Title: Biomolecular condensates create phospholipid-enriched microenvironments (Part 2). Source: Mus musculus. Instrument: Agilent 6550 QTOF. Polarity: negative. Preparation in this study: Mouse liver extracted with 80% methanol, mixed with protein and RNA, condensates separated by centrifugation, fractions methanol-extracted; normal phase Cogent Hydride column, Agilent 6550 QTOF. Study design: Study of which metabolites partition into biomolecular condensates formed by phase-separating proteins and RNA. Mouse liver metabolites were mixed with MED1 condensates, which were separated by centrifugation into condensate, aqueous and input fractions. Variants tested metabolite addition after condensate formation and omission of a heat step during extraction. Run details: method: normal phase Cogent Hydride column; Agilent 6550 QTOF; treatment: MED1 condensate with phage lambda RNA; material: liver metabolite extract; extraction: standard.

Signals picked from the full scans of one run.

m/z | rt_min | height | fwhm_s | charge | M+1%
232.048 | 26.23 | 2.2e4 | 12 | - | -
163.041 | 26.23 | 2.1e4 | 10 | - | -
151.021 | 26.23 | 1.9e4 | 11 | - | -
173.027 | 26.23 | 1.9e4 | 12 | - | -
222.011 | 26.23 | 1.8e4 | 24 | - | -
265.027 | 26.23 | 1.5e4 | 11 | - | -
239.032 | 26.23 | 1.4e4 | 7 | - | -
191.035 | 26.23 | 1.3e4 | 10 | - | -
147.031 | 26.23 | 1.1e4 | 10 | - | -
388.979 | 26.23 | 1.1e4 | 5 | - | -
276.054 | 26.23 | 1.0e4 | 7 | - | -
176.021 | 26.23 | 1.0e4 | 9 | - | -
277.051 | 26.23 | 8.2e3 | 6 | - | -
118.037 | 26.23 | 7.4e3 | 10 | - | -
117.020 | 26.23 | 7.1e3 | 5 | - | -
278.995 | 26.23 | 7.0e3 | 10 | - | -
172.029 | 26.23 | 6.8e3 | 9 | - | -
207.046 | 26.23 | 6.5e3 | 5 | - | -
190.038 | 26.23 | 5.5e3 | 6 | - | -
280.044 | 26.23 | 5.3e3 | 4 | - | -
408.993 | 26.23 | 5.1e3 | 7 | - | -
174.025 | 26.25 | 4.6e4 | 9 | - | -
175.021 | 26.25 | 4.5e4 | 8 | - | -
193.030 | 26.25 | 3.9e4 | 12 | - | -
42.002 | 26.25 | 2.4e4 | 34 | - | -
237.039 | 26.25 | 1.9e4 | 5 | - | -
236.042 | 26.25 | 1.5e4 | 8 | - | -
231.051 | 26.25 | 9.5e3 | 7 | - | -
659.086 | 26.25 | 8.1e3 | 4 | - | -
188.040 | 26.25 | 6.2e3 | 6 | - | -
436.978 | 26.31 | 2.3e4 | 7 | - | -
438.979 | 26.31 | 8.8e3 | 5 | - | -
73.029 | 26.31 | 5.3e3 | 16 | - | -
648.874 | 26.33 | 4.4e4 | 4 | - | -
550.897 | 26.33 | 4.2e4 | 4 | - | -
228.136 | 26.33 | 4.1e4 | 5 | - | -
842.829 | 26.33 | 3.0e4 | 4 | - | -
746.852 | 26.33 | 3.0e4 | 4 | - | -
61.017 | 26.33 | 2.2e4 | 49 | - | -
844.829 | 26.33 | 2.1e4 | 4 | - | -
